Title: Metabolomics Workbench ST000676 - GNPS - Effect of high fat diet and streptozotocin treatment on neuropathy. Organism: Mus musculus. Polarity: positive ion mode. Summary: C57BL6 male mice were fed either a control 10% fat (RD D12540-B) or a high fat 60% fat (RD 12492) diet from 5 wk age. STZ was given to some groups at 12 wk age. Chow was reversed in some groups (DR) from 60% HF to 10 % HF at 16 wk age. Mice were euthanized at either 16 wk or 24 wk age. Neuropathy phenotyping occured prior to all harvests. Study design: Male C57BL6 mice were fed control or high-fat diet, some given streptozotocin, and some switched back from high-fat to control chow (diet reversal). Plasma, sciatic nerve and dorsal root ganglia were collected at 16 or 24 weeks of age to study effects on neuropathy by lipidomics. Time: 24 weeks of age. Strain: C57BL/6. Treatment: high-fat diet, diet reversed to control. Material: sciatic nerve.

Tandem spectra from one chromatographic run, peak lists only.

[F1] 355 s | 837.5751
strong (>30%): 652.5386
medium (5-30%): 651.5352

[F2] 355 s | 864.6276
strong (>30%): 806.5690 679.5588
medium (5-30%): 184.0729 604.5416
weak (<5%): 678.5532 677.5520

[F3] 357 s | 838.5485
strong (>30%): 838.5504 653.5473 697.5205
medium (5-30%): 652.5361
weak (<5%): 651.5344

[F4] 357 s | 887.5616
strong (>30%): 887.5560 627.5374
medium (5-30%): 789.6389 702.5552 341.3051
weak (<5%): 827.5020 807.6649 269.2271 283.0132

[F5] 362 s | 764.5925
strong (>30%): 623.5035 706.5398
medium (5-30%): 337.2729 184.0736
weak (<5%): 579.5248

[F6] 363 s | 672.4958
strong (>30%): 672.5032
medium (5-30%): 285.2408 388.2608 509.4563 531.4822
weak (<5%): 413.2870 362.2445 408.2515 427.3043 654.4824 311.2627 387.0281 655.5031 185.0820

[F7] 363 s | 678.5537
strong (>30%): 678.5449
medium (5-30%): 184.0721
weak (<5%): 563.4878 661.4559 661.5019 206.1570 273.2217

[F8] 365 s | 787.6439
strong (>30%): 603.5322 602.5352 729.6028 184.0761 602.5129
medium (5-30%): 601.5134 727.5664 396.4339 646.5018 397.4357 727.6094 185.0735
weak (<5%): 319.2625 603.5049

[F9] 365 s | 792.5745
strong (>30%): 734.5611 792.5804
medium (5-30%): 603.5336 733.5554 184.0726 607.5481
weak (<5%): 754.5333 185.0754 605.5441 775.5473 493.3918 755.5400

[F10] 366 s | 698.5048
strong (>30%): 681.4750 698.5037
medium (5-30%): 119.0838 557.4895
weak (<5%): 547.4031 339.2942 561.3767 413.3167 309.2431 360.2300

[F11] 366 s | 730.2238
strong (>30%): 184.0718
medium (5-30%): 185.0767
weak (<5%): 727.5781 125.0011 712.5901 653.5002

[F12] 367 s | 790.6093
strong (>30%): 732.5555 605.5430
medium (5-30%): 184.0724 604.5349 603.5344
weak (<5%): 649.5200

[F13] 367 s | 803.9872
strong (>30%): 184.0715 618.5546 604.5478 783.5847 605.5483 413.2595 413.2812
medium (5-30%): 783.5610 732.5397 618.5201 732.5569 628.5471 396.4027 733.5447

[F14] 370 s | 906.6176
strong (>30%): 629.5503 906.6136
medium (5-30%): 889.5808 732.5584 806.5773
weak (<5%): 341.3058 184.0734

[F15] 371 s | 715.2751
strong (>30%): 574.4897
medium (5-30%): 573.4897 600.5074 184.0801
weak (<5%): 314.2761 573.4636 600.5354

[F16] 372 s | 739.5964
strong (>30%): 680.4987 556.5076

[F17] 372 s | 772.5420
strong (>30%): 772.5380
medium (5-30%): 339.2892 385.2739 388.2610 631.5105
weak (<5%): 336.2912 587.5396 434.2670 508.2823 754.5247 506.2893 290.2831 419.2620 739.5706

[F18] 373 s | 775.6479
strong (>30%): 717.5871 590.5598
medium (5-30%): 184.0729 775.6417
weak (<5%): 591.5272 340.2939 589.5482

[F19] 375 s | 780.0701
strong (>30%): 759.5732 721.4786 758.5677 597.4863 760.5788 184.0712
medium (5-30%): 721.5590 575.4961 146.9825 185.0726 778.1034
weak (<5%): 624.4932 780.0645 594.5552

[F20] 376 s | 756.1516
strong (>30%): 184.0736 738.6257 576.5669
medium (5-30%): 558.5510 697.4867 571.4675 264.2643 696.4787 185.0765 615.5319 754.1168 728.5273 146.9794 612.5415

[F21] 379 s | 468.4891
strong (>30%): 468.4926 410.4363
medium (5-30%): 451.4529 59.0617 451.4333 282.3151 283.1786
weak (<5%): 284.3035 450.4240 450.4614 451.3509 412.3951 392.4380 368.3426

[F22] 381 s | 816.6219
strong (>30%): 758.5706 631.5640
medium (5-30%): 675.5358 184.0728
weak (<5%): 630.5568 629.5529

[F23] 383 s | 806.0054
strong (>30%): 184.0730 747.5764
medium (5-30%): 784.5987 606.5462 747.5433 803.9849 746.5844 650.5190 623.4922 341.4049 340.4017 746.4810
weak (<5%): 466.4372 690.6436

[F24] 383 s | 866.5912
strong (>30%): 808.5875 681.5829 866.5990
medium (5-30%): 184.0719
weak (<5%): 725.5525

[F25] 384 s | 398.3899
strong (>30%): 398.3952
medium (5-30%): 312.3547 380.4195 356.3794
weak (<5%): 312.3327 355.3742 311.3622 311.3434 310.3420 282.3156 338.3782 354.3795 328.3569 338.3566

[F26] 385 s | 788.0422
strong (>30%): 603.5355
medium (5-30%): 184.0733 185.0749 186.0738
weak (<5%): 340.3938 647.5012

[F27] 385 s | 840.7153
strong (>30%): 655.5694
medium (5-30%): 699.5372 782.5731
weak (<5%): 840.7155

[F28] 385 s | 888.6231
strong (>30%): 790.6616 888.6140
medium (5-30%): 808.6693 628.6047 610.5980 262.2529
weak (<5%): 828.5084 264.2706 646.6110 741.4849 870.6274 870.5979 612.6124

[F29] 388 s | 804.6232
strong (>30%): 605.5507 746.5708
medium (5-30%): 184.0741
weak (<5%): 621.4879 745.4774

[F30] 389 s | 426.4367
strong (>30%): 426.4419 368.3919
medium (5-30%): 285.2397 59.0639 338.3824 409.3869 408.4208 370.3611
weak (<5%): 352.3960

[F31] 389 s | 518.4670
strong (>30%): 500.4493 310.3456 282.3177
medium (5-30%): 352.3564 324.3230 264.2673 500.4097

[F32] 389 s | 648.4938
strong (>30%): 648.5007 285.2450
medium (5-30%): 630.6106 364.2625 257.2139
weak (<5%): 313.2743 507.4655 364.2454 392.3054 85.1021

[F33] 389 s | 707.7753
strong (>30%): 340.3949
medium (5-30%): 707.7740 184.0727
weak (<5%): 566.5122 185.0734

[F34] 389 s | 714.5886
strong (>30%): 696.5798 714.5934 534.5259
medium (5-30%): 264.2672 516.5157 552.5480 250.2510
weak (<5%): 655.4741 326.2852 389.2509 184.0711 599.4911 599.5095 518.5289

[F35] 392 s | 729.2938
strong (>30%): 567.5601 549.5375 566.5501 548.5268 265.2690 184.0727 339.3016
medium (5-30%): 547.5303 266.2717 340.2801 391.2921 588.5382 253.2661 390.2691

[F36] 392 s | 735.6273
strong (>30%): 184.0724 185.0754
medium (5-30%): 733.2226 124.9996
weak (<5%): 497.3424 86.0971

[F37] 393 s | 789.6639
strong (>30%): 604.5395 731.6060
medium (5-30%): 184.0728 605.5466 603.5337
weak (<5%): 648.5059 772.5819 266.2567

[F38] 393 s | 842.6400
strong (>30%): 657.5797 784.5848
medium (5-30%): 701.5502 184.0714
weak (<5%): 656.5753

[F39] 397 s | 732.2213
strong (>30%): 184.0731
medium (5-30%): 185.0755 591.5251
weak (<5%): 124.9990 714.6074 590.5337

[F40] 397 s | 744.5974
strong (>30%): 744.5936 726.5914
medium (5-30%): 564.5369 184.0733 546.5270 264.2693
weak (<5%): 603.5262 534.5244 548.5392 582.5456 252.2690 236.2381

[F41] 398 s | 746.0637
strong (>30%): 727.5942 184.0725 565.5433
medium (5-30%): 728.5964 547.5300 549.4892 313.2755 264.2699 185.0768 311.2590 265.2704 566.5497 567.4941 564.5303

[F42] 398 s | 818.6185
strong (>30%): 760.5878 818.6191
medium (5-30%): 184.0733
weak (<5%): 677.5511 633.5751

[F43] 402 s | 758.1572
strong (>30%): 184.0730
medium (5-30%): 185.0759
weak (<5%): 740.6171 125.0002 733.6353 696.5336

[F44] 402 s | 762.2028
strong (>30%): 184.0728 185.0757
medium (5-30%): 186.0774 124.9997
weak (<5%): 760.1583 86.0974

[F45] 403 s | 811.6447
strong (>30%): 184.0737 793.6793
medium (5-30%): 631.6221 185.0759 264.2694 613.6169 265.2728
weak (<5%): 630.6204 649.6359

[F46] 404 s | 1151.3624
strong (>30%): 782.5698 760.5895 1151.3674
medium (5-30%): 761.5922 783.5686 184.0727 723.5016
weak (<5%): 599.5046

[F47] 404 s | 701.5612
strong (>30%): 560.5123 311.2582 312.2616 313.2738 314.2775 391.2806 338.2773 390.2764 337.2738 389.2654
medium (5-30%): 388.2634 364.2626 365.2654 683.5251

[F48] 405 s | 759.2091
strong (>30%): 184.0729
medium (5-30%): 185.0755 605.5521 756.5396 734.5745 548.5411
weak (<5%): 741.5999 735.5939 578.5236 710.6069 757.5595 757.5348 124.9986 755.6091

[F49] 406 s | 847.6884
strong (>30%): 760.5883 767.6609
medium (5-30%): 789.6130 184.0729 788.6041
weak (<5%): 662.6200 762.5885 264.2685 265.2681

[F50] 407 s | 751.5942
strong (>30%): 362.2783 361.2745 610.5296 390.2780 391.2815
medium (5-30%): 485.2860 733.5378 484.2828 609.5229 203.1794
weak (<5%): 292.3003 388.2950 293.3038 749.1476

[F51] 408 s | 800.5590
strong (>30%): 800.5670
medium (5-30%): 385.2731 416.2922 659.5458
weak (<5%): 651.5576 508.2722 603.5352 184.0725 741.4791 339.2832 740.4890 603.5016 783.5937 659.5817

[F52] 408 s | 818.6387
strong (>30%): 760.5868 818.6306
medium (5-30%): 184.0731 677.5472

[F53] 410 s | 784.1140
strong (>30%): 184.0722
medium (5-30%): 724.4937 600.4916 185.0758 578.5320 782.5465
weak (<5%): 600.5267 726.5444 766.6638 579.5182 760.5579 604.6258 599.4998 725.5226

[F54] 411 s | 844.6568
strong (>30%): 786.6022
medium (5-30%): 844.6506 184.0727 703.5635

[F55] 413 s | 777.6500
strong (>30%): 184.0736 636.5413 388.2921 387.2904 592.5729
medium (5-30%): 390.2785 362.2782 361.2754 391.2812 417.2964 416.2950 389.3050 759.5472 719.5862

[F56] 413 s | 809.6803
strong (>30%): 184.0735
medium (5-30%): 750.5158 626.5234
weak (<5%): 791.6478

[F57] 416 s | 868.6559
strong (>30%): 810.6001 683.5980
medium (5-30%): 184.0728
weak (<5%): 727.5690

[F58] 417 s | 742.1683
strong (>30%): 601.5172 683.5007 627.5509 724.6103
medium (5-30%): 627.5135 537.5325 580.5599 544.5452 184.0760 562.5423 725.5521 724.6332 264.2706 562.5708

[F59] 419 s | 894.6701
strong (>30%): 836.6176
medium (5-30%): 709.6125 184.0735
weak (<5%): 652.6627 720.5945 814.7074

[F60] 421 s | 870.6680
strong (>30%): 685.6118 812.6168
medium (5-30%): 184.0724

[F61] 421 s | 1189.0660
strong (>30%): 1183.7216 1183.3838 1120.7003
medium (5-30%): 1120.3619 1173.2653 1184.0533 1189.0594 1178.0474 937.1092 1087.6793 993.6528 289.1515 1087.3362 1050.1938

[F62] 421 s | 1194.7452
strong (>30%): 1183.7224 1183.3846
medium (5-30%): 1120.6968 1120.3655 1189.3972 1189.0560 1050.1987 1173.2705 1178.0406 1139.6975 289.1508 1184.0468 1087.6771 993.6547

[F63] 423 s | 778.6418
strong (>30%): 720.5882 637.5549
medium (5-30%): 184.0737 388.2932 389.2996 593.5739 387.2917 391.3181 391.2865
weak (<5%): 605.5583 388.2616 390.2825 185.0730 392.2917

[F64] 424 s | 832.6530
strong (>30%): 774.6045
medium (5-30%): 184.0730
weak (<5%): 649.5238 773.5064 633.5853

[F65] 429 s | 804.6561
strong (>30%): 746.6049
medium (5-30%): 804.6471 184.0720 619.5671
weak (<5%): 703.5382 663.5648 703.5630 605.5543

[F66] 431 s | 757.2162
strong (>30%): 576.5632 264.2679 577.5717 265.2688 587.5375 588.5460 595.5941 594.5771 616.5608
medium (5-30%): 575.5785 575.5530 266.2729 578.5681 579.5924

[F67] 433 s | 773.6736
strong (>30%): 755.6262 593.5724 575.5607
medium (5-30%): 184.0732 264.2683 265.2711 592.5682 563.5620 574.5583
weak (<5%): 577.5776 611.5825 185.0764

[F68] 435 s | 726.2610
strong (>30%): 339.2889 585.5272 337.2768 388.2623
medium (5-30%): 683.4833 388.2824 587.5498 460.2920 390.2830 579.5322 339.3289
weak (<5%): 148.0379

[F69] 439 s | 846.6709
strong (>30%): 788.6185
medium (5-30%): 846.6671 184.0725

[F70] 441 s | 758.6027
strong (>30%): 740.6328 578.5801
medium (5-30%): 265.2721 264.2682 577.5752 560.5695 266.2755
weak (<5%): 596.5879 576.5717 184.0723 559.5651 739.6324

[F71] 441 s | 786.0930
strong (>30%): 184.0722
medium (5-30%): 767.6556
weak (<5%): 786.1042 125.0008

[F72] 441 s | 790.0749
strong (>30%): 184.0732
medium (5-30%): 185.0759
weak (<5%): 124.9995 605.5514

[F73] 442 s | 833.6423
strong (>30%): 774.5779 648.6048 605.5522 650.5870 746.5694
medium (5-30%): 184.0727 775.6018
weak (<5%): 606.5568 831.0096

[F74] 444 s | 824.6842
strong (>30%): 806.6533 644.5992 626.5866
medium (5-30%): 683.5920 264.2676
weak (<5%): 262.2535 614.5853 662.6126 628.6014

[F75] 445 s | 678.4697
strong (>30%): 661.4410 605.3749
medium (5-30%): 549.3129 493.2465 437.1878 493.2679
weak (<5%): 291.2305 563.5574

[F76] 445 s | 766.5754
strong (>30%): 766.5808
medium (5-30%): 389.3057 378.2789 625.5572
weak (<5%): 361.2766 605.5552 406.3045 184.0714 764.1523 280.3047 512.3104 262.2534 293.2809 749.5078

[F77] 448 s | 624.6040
strong (>30%): 624.6069 606.5849
medium (5-30%): 588.5732 264.2690 59.0634 576.5671
weak (<5%): 548.5436 250.2549 381.3016 589.5182 519.4412 342.3415 547.4713 252.2797

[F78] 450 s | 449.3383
strong (>30%): 449.3409 59.0627
weak (<5%): 179.1713

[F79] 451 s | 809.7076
strong (>30%): 791.6603 629.6075
medium (5-30%): 611.5967 264.2686 628.6048 262.2532 647.6180 265.2719
weak (<5%): 263.2560 610.5927 750.5769 613.6107 599.5931

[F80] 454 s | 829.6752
strong (>30%): 829.6676 794.6519 812.6617
medium (5-30%): 632.6019 184.0730 614.5891
weak (<5%): 667.6447 649.6346 262.2525 167.1520 648.6313 650.6320

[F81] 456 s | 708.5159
strong (>30%): 708.5129 663.4550 607.3898
medium (5-30%): 551.3275 495.2666
weak (<5%): 439.2028

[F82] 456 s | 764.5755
strong (>30%): 764.5727 663.4540 607.3909 102.1280
medium (5-30%): 551.3281 495.2653
weak (<5%): 439.2015 184.0728

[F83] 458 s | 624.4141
strong (>30%): 607.3959 495.2659 551.3336
medium (5-30%): 624.4197 439.2020
weak (<5%): 327.0796 606.6254 383.1461 606.5997

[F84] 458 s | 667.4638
strong (>30%): 667.4671
medium (5-30%): 611.4036 498.2756 610.4068 607.3950 499.2842 649.6339 497.2750 555.3513 554.3394 553.3462 441.2145 555.3317
weak (<5%): 442.2064

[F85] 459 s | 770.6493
strong (>30%): 752.6401 770.6410 590.5927
medium (5-30%): 264.2703 572.5814
weak (<5%): 250.2565 608.6116 184.0724 282.2777 574.6025 608.5880

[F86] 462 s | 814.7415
strong (>30%): 184.0724 185.0748
medium (5-30%): 796.6775 812.0861 124.9995
weak (<5%): 86.0971 184.9618

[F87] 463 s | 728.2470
strong (>30%): 339.2904 390.2777
medium (5-30%): 587.5386 462.2951 710.5576
weak (<5%): 292.2999 687.4400 687.4593 305.2806

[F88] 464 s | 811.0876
strong (>30%): 630.6174 648.6298 751.5874
medium (5-30%): 627.5906 265.2722 264.2668 629.6086 184.0747 618.6211 266.2769 631.6339 632.6239 649.6367 628.5948

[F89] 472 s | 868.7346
strong (>30%): 868.7368 792.6740
medium (5-30%): 630.6197 810.6830
weak (<5%): 264.2688 612.6098 59.0628 648.6318 865.9636

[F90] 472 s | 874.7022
strong (>30%): 816.6519 689.6461
medium (5-30%): 184.0728

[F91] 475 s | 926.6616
strong (>30%): 926.6653 868.6816
medium (5-30%): 338.1171
weak (<5%): 843.6538 842.6464 741.6959 184.0688 866.6041 792.7001 320.1043 868.7380 813.3724 741.6752 116.1430
